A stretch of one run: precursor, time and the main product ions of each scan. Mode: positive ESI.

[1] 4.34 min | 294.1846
strong (>30%): 105.0602 144.0023 161.0012 161.8574 173.1220 177.1180 211.0767 212.9930 217.0800 219.1204 221.0935 233.1342 236.0102 252.9386 263.2377 266.9729 283.0392 290.9771 292.1889 292.2399
medium (5-30%): 216.8750 248.0023

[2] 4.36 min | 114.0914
strong (>30%): 114.0914
medium (5-30%): 113.0220

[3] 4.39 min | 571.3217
strong (>30%): 202.1074 228.1244 371.2277 571.3209
medium (5-30%): 81.0563 133.0885 203.1090 229.0681 300.9043 322.8679 324.2123 325.2154 340.8650 372.2197 373.2137 385.2336 390.8492 391.1165 398.2371 421.2237 425.8344 428.0114 505.1393 509.8730 523.1239 536.9500 537.6596 553.0115

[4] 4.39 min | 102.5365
strong (>30%): 80.0375 84.9602 88.0238 97.0265

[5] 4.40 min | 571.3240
strong (>30%): 123.1249 540.5311 571.3259
medium (5-30%): 89.0590 202.1068 233.0784 282.8988 317.8724 324.7426 336.9020 369.1504 370.1442 371.2109 372.2123 390.8613 421.2527 426.0112 453.1921 469.5198 488.0494 512.1833 523.8885 534.3004 545.9940
weak (<5%): 393.9250

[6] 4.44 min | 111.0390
strong (>30%): 74.9355 96.0091 97.0266 97.9944 108.0170

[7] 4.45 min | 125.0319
strong (>30%): 102.9699 103.0264 106.9638 125.0337

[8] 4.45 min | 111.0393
strong (>30%): 79.0164 88.0245 97.0315 99.0124 111.0357

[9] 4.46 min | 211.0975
strong (>30%): 105.0337 169.0578 169.9942 185.1764 189.1416 195.1265
medium (5-30%): 138.1351 141.0522 149.0579 192.0204

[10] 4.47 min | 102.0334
strong (>30%): 79.0199 88.0250 91.0274 91.9505 97.0276 98.0277 100.0339
medium (5-30%): 88.0823 88.0953 99.0480

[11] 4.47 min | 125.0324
strong (>30%): 120.8414 125.0316

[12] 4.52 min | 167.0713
strong (>30%): 83.0208 107.0493 124.0842 149.0580 151.0231
medium (5-30%): 143.9952

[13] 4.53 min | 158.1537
strong (>30%): 97.0638 145.9411 158.1559
medium (5-30%): 146.0300

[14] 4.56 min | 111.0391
strong (>30%): 74.9768 81.9375 88.0236 96.0266 97.0287 99.0143 100.0338 111.0397
medium (5-30%): 79.0165 92.1184

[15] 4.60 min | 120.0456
strong (>30%): 84.9593

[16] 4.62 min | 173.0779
strong (>30%): 84.9575 112.9565 114.0919 140.0365 150.0109 155.1057

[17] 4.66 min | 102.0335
strong (>30%): 79.0209 88.0254

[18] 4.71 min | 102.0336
strong (>30%): 88.0264 97.0270 102.0360
medium (5-30%): 100.0298

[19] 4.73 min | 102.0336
strong (>30%): 84.9629 88.0245 97.0266 100.0338

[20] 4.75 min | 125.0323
strong (>30%): 110.0346 125.0315

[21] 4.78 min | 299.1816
strong (>30%): 299.1833
medium (5-30%): 167.1480 189.0925 191.1511 196.9832 217.1329 225.0723 229.1166 239.2372 257.2537 268.7951 274.9442 281.0029

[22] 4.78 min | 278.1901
strong (>30%): 171.1391 191.0870 278.1927
medium (5-30%): 107.0317 156.0158 173.1195 218.1153 219.0647 220.9341 233.1240
weak (<5%): 100.8767 227.0990

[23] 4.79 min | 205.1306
strong (>30%): 115.0793 132.9855 133.0955 171.1009 187.0071 189.0461 205.1305
medium (5-30%): 97.0580

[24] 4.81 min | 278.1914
strong (>30%): 118.0734 149.0167 171.1351 202.0741 233.1422 257.0623 259.2534 278.1940
medium (5-30%): 205.1006 261.2386

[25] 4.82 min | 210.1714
strong (>30%): 100.1001 149.0628
medium (5-30%): 91.0549 97.9924 135.0774 138.1210 150.0595 152.0484 172.9363 195.1181

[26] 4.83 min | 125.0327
strong (>30%): 83.0751 83.1005 84.9574 96.0538 125.0315
medium (5-30%): 83.0407 106.9617

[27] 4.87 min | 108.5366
strong (>30%): 87.0055 95.0163 98.0121 106.0345

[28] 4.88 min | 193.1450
strong (>30%): 83.0721 84.0782 138.1283
medium (5-30%): 82.0683 139.1370 147.9606 151.9725 152.9617 157.0180 169.9871 172.8502

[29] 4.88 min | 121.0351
strong (>30%): 84.9556 99.1015 100.0200 115.9981

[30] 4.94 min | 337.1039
strong (>30%): 337.1005
medium (5-30%): 107.9694 124.1151 132.9876 136.0797 151.1012 204.9354 276.9651 279.0068 295.1254 296.9313 304.8694 306.9973 311.1878 320.9384 326.9746

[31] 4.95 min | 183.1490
strong (>30%): 97.9668 110.8745 115.9766 125.0337 137.1276 141.9602 142.9640 151.0743 156.1473 157.1649 159.9686 162.0041 177.9842 183.1493
medium (5-30%): 123.0808

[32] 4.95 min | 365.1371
strong (>30%): 109.0338 184.8790 217.0243 254.0495 275.1286 296.8697 306.8963 341.0451 348.9542 363.2424 365.1326
medium (5-30%): 192.7815 195.1209 245.9621 249.9942 251.1175 277.1040 304.9457 317.1674
weak (<5%): 124.0465

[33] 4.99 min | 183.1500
strong (>30%): 84.9610 89.9409 97.9274 97.9667 97.9943 115.0386 141.9602 147.0357 156.1378 159.9660 159.9936 165.0852 167.1118 183.1529
medium (5-30%): 125.0492 152.1782 169.8548

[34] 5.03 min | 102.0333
strong (>30%): 79.0179 88.0225 97.0277 100.0319

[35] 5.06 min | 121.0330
strong (>30%): 84.9601 88.0226 97.0281 102.0119 102.9719 103.0506 111.0441

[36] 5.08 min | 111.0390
strong (>30%): 87.0044 88.0319 97.0265 98.0277 99.0151 100.0287 102.0319
medium (5-30%): 88.0188 96.0070

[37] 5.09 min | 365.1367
strong (>30%): 105.0683 181.0872 198.1453 212.8941 222.0017 230.8587 251.1394 280.9258 286.9149 289.0166 294.0946 304.0712 307.1852 313.2037 331.0598 342.8939 346.0152 359.2559 365.1334
medium (5-30%): 122.1517 247.0856

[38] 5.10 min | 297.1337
strong (>30%): 133.0659 134.0662
medium (5-30%): 111.0441 125.0337 135.1375 147.0634 163.1524 179.0147 195.1348 219.0351 247.0733 262.1003 265.0437 275.2540 279.1264 283.1763 295.0708 295.1388 297.1313
weak (<5%): 267.2718

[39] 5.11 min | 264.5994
strong (>30%): 90.9734 105.0704 115.0707 119.0930 119.1191 128.9631 131.0257 133.0650 134.0650 135.0774 142.9997 191.0438 197.9245 209.0483 233.0692 239.0495 247.1327 249.1996 262.0939
medium (5-30%): 112.9903 222.8973 228.9209 244.1448

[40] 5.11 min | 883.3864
strong (>30%): 453.1904
medium (5-30%): 133.0628 223.0992 227.0179 242.1021 297.1315 298.1402 314.9339 316.1098 337.1610 353.1034 432.1964 433.2095 438.9258 452.3207 453.0693 454.1900 455.1928 459.9928 475.0713 516.3172 556.0219 558.1990 560.5358 626.7511 631.9227 667.2853 785.0817

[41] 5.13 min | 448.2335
strong (>30%): 129.0501 133.0647 216.9250 251.1367 279.1212 297.1345 298.1799 299.1453 301.8712 319.1926 401.0634 403.8870 407.0614
medium (5-30%): 134.0675 138.1259 209.0082 282.0337 296.3462 298.1421 313.7640 337.1030 343.2149 388.9852 399.1070 408.9607 431.0652 445.8965 446.3206

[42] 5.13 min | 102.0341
strong (>30%): 79.0201 84.9594 88.0227 91.0493 97.0287 100.0363

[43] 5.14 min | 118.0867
strong (>30%): 90.5190 107.5300 118.0844
medium (5-30%): 92.4756 114.5213

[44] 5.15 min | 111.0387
strong (>30%): 78.0019 79.0200 80.0145 87.0113 96.0090 97.0277 99.0140 100.0298 100.0994 102.0340

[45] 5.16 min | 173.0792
strong (>30%): 133.9638 139.1158 145.0754 148.9754 155.1057 173.0752

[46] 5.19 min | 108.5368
strong (>30%): 87.0053 90.9771 96.0080 97.0285

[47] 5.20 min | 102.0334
strong (>30%): 79.0154 88.0236 90.0164 97.0279

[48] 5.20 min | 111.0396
strong (>30%): 79.0217 87.0038 88.0021 97.0276 99.0117 101.0024 107.0172 111.0419

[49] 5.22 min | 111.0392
strong (>30%): 79.0179 87.0035 88.0241 89.0289 97.0285 99.0123
medium (5-30%): 98.9234 100.0318

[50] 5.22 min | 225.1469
strong (>30%): 147.0863 166.9988 207.1440 208.8298 225.1472
medium (5-30%): 89.9655 107.0892 113.9665 124.9536 141.9579 158.9594

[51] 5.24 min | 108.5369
strong (>30%): 98.5107
medium (5-30%): 86.7515 96.0109 97.5172 98.5718 102.0340
weak (<5%): 98.5362

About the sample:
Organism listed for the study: Homo sapiens
Acquired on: maXis
Preparation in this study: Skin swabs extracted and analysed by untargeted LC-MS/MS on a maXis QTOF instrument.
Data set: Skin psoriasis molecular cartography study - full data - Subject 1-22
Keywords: Skin, Psoriasis
Repository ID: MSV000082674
